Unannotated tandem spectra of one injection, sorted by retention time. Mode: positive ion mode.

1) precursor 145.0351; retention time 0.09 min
-----
56.965, 3
84.960, 100
85.963, 2
97.008, 5
102.970, 30
120.981, 14
121.966, 5
122.019, 59
-----

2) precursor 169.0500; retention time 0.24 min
-----
72.081, 5
84.911, 31
95.060, 5
100.024, 9
105.003, 6
109.076, 4
110.071, 4
118.034, 17
124.087, 15
128.019, 100
129.021, 5
136.046, 5
146.030, 57
164.041, 8
-----

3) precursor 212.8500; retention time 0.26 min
-----
70.065, 23
94.930, 3
112.896, 12
116.070, 7
212.852, 100
-----

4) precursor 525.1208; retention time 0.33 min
-----
70.065, 9
119.049, 5
123.044, 12
127.039, 5
136.076, 60
137.079, 10
147.044, 9
165.055, 77
166.058, 13
182.081, 100
183.085, 19
328.959, 4
362.946, 5
525.121, 50
-----

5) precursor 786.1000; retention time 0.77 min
-----
70.066, 3
96.044, 4
98.984, 4
126.055, 8
138.055, 100
168.066, 55
243.026, 3
266.041, 4
284.052, 39
288.857, 2
309.299, 2
-----

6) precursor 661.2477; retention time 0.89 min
-----
70.065, 13
127.086, 9
136.076, 100
137.079, 3
145.061, 4
147.044, 3
155.081, 2
193.097, 4
221.091, 14
251.102, 11
336.119, 23
471.187, 5
513.327, 2
589.984, 2
-----

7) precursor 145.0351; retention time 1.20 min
-----
56.965, 4
84.960, 100
85.963, 2
97.008, 5
102.970, 29
120.981, 15
121.966, 3
122.019, 74
-----

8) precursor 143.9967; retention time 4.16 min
-----
56.965, 14
70.013, 13
79.018, 100
84.960, 53
88.023, 78
97.008, 2
97.029, 4
102.970, 15
120.024, 4
120.981, 8
121.966, 5
122.019, 23
-----

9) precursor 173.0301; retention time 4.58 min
-----
90.903, 4
99.003, 9
122.019, 60
125.961, 4
130.966, 5
131.930, 4
132.004, 16
148.977, 13
149.940, 13
150.014, 100
-----

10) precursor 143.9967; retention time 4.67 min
-----
56.965, 16
70.013, 12
79.018, 100
84.960, 39
88.023, 76
97.028, 4
102.970, 10
120.023, 2
120.981, 5
121.966, 6
122.019, 16
134.012, 2
-----

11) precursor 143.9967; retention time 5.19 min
-----
56.965, 14
70.013, 13
79.018, 100
84.960, 18
88.023, 71
97.028, 3
102.970, 5
120.981, 2
121.966, 12
122.019, 8
-----

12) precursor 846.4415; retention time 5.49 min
-----
69.034, 3
107.086, 5
119.086, 100
120.089, 4
129.054, 3
135.080, 30
147.065, 3
281.138, 5
415.212, 13
-----

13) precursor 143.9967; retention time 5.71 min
-----
56.965, 14
62.929, 4
70.013, 11
79.018, 100
81.014, 2
84.960, 15
88.023, 68
97.028, 4
102.970, 3
103.956, 2
121.966, 25
122.019, 6
-----

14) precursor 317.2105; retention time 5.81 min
-----
63.988, 8
70.065, 11
71.086, 12
83.086, 9
83.935, 9
91.917, 9
95.085, 11
106.087, 11
121.860, 8
215.144, 10
290.850, 10
317.211, 100
-----

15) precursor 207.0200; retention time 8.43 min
-----
84.960, 5
115.964, 100
116.973, 4
124.087, 2
133.975, 39
156.991, 6
165.113, 5
165.991, 7
184.002, 14
-----

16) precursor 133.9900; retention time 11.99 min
-----
84.960, 9
89.002, 30
90.001, 100
90.019, 16
91.001, 33
98.007, 25
99.006, 77
100.006, 24
101.011, 16
102.010, 9
117.959, 9
119.957, 23
121.957, 8
121.966, 10
-----

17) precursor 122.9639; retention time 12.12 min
-----
56.965, 34
70.013, 17
79.018, 100
88.023, 43
-----

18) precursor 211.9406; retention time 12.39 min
-----
105.033, 86
113.964, 9
131.974, 9
147.967, 8
148.978, 7
149.060, 100
150.064, 8
155.975, 10
160.989, 9
170.914, 9
188.925, 38
188.982, 7
193.930, 55
211.941, 68
-----

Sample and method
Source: Homo sapiens
MS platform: Q Exactive
Preparation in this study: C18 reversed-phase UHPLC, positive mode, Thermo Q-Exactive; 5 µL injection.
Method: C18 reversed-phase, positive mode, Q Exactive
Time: 16:00
Dataset: SEED - - part 1 Jan 2018
Keywords: SEED, Human
Accession: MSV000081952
